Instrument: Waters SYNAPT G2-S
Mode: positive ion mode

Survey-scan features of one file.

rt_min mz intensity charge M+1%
1.73 181.086 5.6e3 - -
1.73 133.086 5.4e3 - -
1.73 317.120 5.0e3 - -
1.73 167.071 3.5e3 - -
1.73 177.112 2.9e3 - -
1.73 159.029 2.8e3 - -
1.73 423.219 2.6e3 - -
1.73 297.181 2.4e3 - -
1.73 252.135 1.8e3 - -
1.73 433.113 1.7e3 - -
1.73 213.111 1.3e3 - -
1.73 212.128 1.1e3 - -
1.73 183.101 1.0e3 - -
1.73 191.071 7.8e2 - -
1.73 103.054 7.1e2 - -
1.75 272.094 6.7e3 - -
1.75 234.113 5.2e3 - -
1.75 208.061 4.1e3 - -
1.75 164.036 3.9e3 - -
1.75 259.075 3.6e3 - -
1.75 121.065 3.2e3 - -
1.75 360.202 2.0e3 - -
1.75 254.149 1.7e3 - -
1.75 223.060 1.5e3 - -
1.75 387.161 1.1e3 - -
1.75 261.089 9.1e2 - -
1.77 146.060 7.1e3 1 11
1.77 202.108 3.9e3 - -
1.77 274.110 3.5e3 - -
1.77 107.049 2.4e3 - -
1.77 192.065 2.4e3 - -
1.77 149.060 2.4e3 - -
1.77 216.123 1.9e3 - -
1.77 189.052 1.9e3 - -
1.77 250.110 1.8e3 - -
1.77 151.076 1.6e3 - -
1.77 415.159 1.6e3 - -
1.77 141.091 1.2e3 - -
1.77 129.069 9.7e2 - -
1.77 161.060 6.8e2 - -
1.79 137.060 8.1e3 - -
1.79 186.058 6.0e3 - -
1.79 241.086 5.9e3 1 23
1.79 156.102 4.8e3 - -
1.79 283.165 4.4e3 - -
1.79 131.086 3.6e3 - -
1.79 128.107 2.0e3 - -
1.79 467.246 1.9e3 - -
1.79 200.128 1.5e3 - -
1.79 306.138 1.5e3 - -
1.79 358.148 1.5e3 - -
1.79 125.096 1.2e3 - -
1.79 282.132 1.1e3 - -
1.79 347.123 1.1e3 - -
1.79 209.081 1.1e3 - -
1.79 240.085 8.7e2 - -
1.79 233.117 8.3e2 - -
1.80 254.102 6.1e3 - -
1.80 221.128 3.8e3 - -
1.80 265.154 3.7e3 - -
1.80 180.102 3.5e3 - -
1.80 178.086 3.2e3 - -
1.80 445.264 3.2e3 - -
1.80 248.128 2.1e3 - -
1.80 347.161 2.1e3 - -
1.80 237.159 2.0e3 - -
1.80 313.185 1.4e3 - -
1.80 344.207 1.1e3 - -
1.80 170.059 6.9e2 - -
1.82 134.060 8.4e3 - -
1.82 427.135 7.8e3 1 13
1.82 251.139 6.5e3 - -
1.82 149.096 4.9e3 - -
1.82 192.103 3.8e3 - -
1.82 359.133 3.2e3 - -
1.82 406.207 3.1e3 - -
1.82 395.187 3.0e3 - -
1.82 178.050 2.9e3 - -
1.82 167.107 2.9e3 - -
1.82 145.101 2.8e3 - -
1.82 220.097 2.6e3 - -
1.82 163.112 2.3e3 - -
1.82 150.055 1.8e3 - -
1.82 320.119 1.7e3 - -
1.82 232.118 1.4e3 - -
1.82 117.071 1.4e3 - -
1.82 153.091 1.3e3 - -
1.82 106.065 1.1e3 - -
1.82 115.054 1.0e3 - -
1.82 299.152 1.0e3 - -
1.84 271.060 7.4e3 - -
1.84 158.060 6.9e3 - -
1.84 251.091 6.8e3 - -
1.84 243.065 6.0e3 - -
1.84 372.126 4.4e3 - -
1.84 316.211 3.8e3 - -
1.84 327.141 3.0e3 - -
1.84 207.065 2.8e3 - -
1.84 132.044 2.5e3 - -
1.84 242.139 2.5e3 - -
1.84 229.119 1.4e3 - -
1.84 119.085 1.3e3 - -
1.84 246.077 1.0e3 - -
1.84 333.146 1.0e3 - -
1.84 133.065 9.1e2 - -
1.84 249.113 7.8e2 - -
1.84 141.018 7.6e2 - -
1.84 222.113 6.9e2 - -
1.84 335.159 5.9e2 - -
1.85 227.139 7.9e3 - -
1.85 387.162 7.5e3 - -
1.85 166.123 5.7e3 - -
1.85 246.170 3.0e3 - -
1.85 168.102 2.3e3 - -
1.85 256.154 1.8e3 - -
1.85 230.084 1.3e3 - -
1.85 324.227 1.1e3 - -
1.85 188.108 1.1e3 - -
1.85 265.145 9.4e2 - -
1.85 145.065 8.6e2 - -
1.87 341.107 8.0e3 - -
1.87 330.191 7.7e3 - -
1.87 425.153 7.1e3 - -
1.87 181.086 5.4e3 - -
1.87 163.075 4.1e3 - -
1.87 413.178 4.1e3 - -
1.87 565.155 3.6e3 - -
1.87 135.080 3.0e3 - -
1.87 193.123 2.2e3 - -
1.87 283.113 1.7e3 - -
1.87 204.102 1.6e3 - -
1.87 309.136 1.0e3 - -
1.87 401.140 8.7e2 - -
1.87 246.113 6.8e2 - -
1.87 128.062 6.2e2 - -
1.89 189.127 8.4e3 - -
1.89 269.149 6.8e3 - -
1.89 166.086 6.7e3 - -
1.89 123.044 5.7e3 - -
1.89 231.112 5.6e3 - -
1.89 180.065 5.5e3 - -
1.89 207.138 5.3e3 - -
1.89 160.075 5.2e3 - -
1.89 266.138 4.3e3 - -
1.89 132.102 4.1e3 - -
1.89 243.135 3.9e3 - -
1.89 168.080 3.4e3 - -
1.89 201.124 3.3e3 - -
1.89 238.106 3.0e3 - -
1.89 423.164 2.1e3 - -
1.89 147.117 1.8e3 - -
1.89 219.138 1.6e3 - -
1.89 159.081 5.8e2 - -
1.92 447.092 5.9e3 - -
1.92 145.028 5.9e3 - -
1.92 343.136 5.5e3 - -
1.92 331.132 4.6e3 - -
1.92 109.101 4.0e3 - -
1.92 151.112 3.1e3 - -
1.92 143.072 3.1e3 - -
1.92 181.097 2.6e3 - -
1.92 272.093 1.8e3 - -
1.92 191.072 1.5e3 - -
1.92 311.146 1.4e3 - -
1.92 328.224 8.0e2 - -
1.93 324.155 5.1e3 - -
1.93 163.123 4.9e3 - -
1.93 176.107 4.4e3 - -
1.93 161.108 4.2e3 - -
1.93 162.091 3.5e3 - -
1.93 357.151 3.3e3 - -
1.93 345.158 3.3e3 - -
1.93 128.071 3.1e3 - -
1.93 122.060 3.1e3 - -
1.93 148.076 3.1e3 - -
1.93 301.117 3.0e3 - -
1.93 253.154 2.7e3 - -
1.93 313.129 1.8e3 - -
1.93 164.107 1.5e3 - -
1.95 295.075 2.3e3 - -
1.95 191.143 2.0e3 - -
1.95 173.132 1.6e3 - -
1.95 229.105 1.0e3 - -
1.97 209.117 7.3e3 - -
1.97 351.105 7.2e3 - -
1.97 131.086 3.0e3 - -
1.97 550.342 2.9e3 - -
1.97 408.187 2.7e3 - -
1.97 165.091 2.6e3 - -
1.97 225.109 2.3e3 - -
1.97 172.060 2.1e3 - -
1.97 245.186 2.0e3 - -
1.97 253.119 1.8e3 - -
1.97 287.055 1.7e3 - -
1.97 356.217 1.6e3 - -
1.97 401.179 6.7e2 - -
1.97 380.133 5.3e2 - -
1.99 179.107 5.6e3 - -
1.99 136.076 3.2e3 - -
1.99 125.096 2.2e3 - -
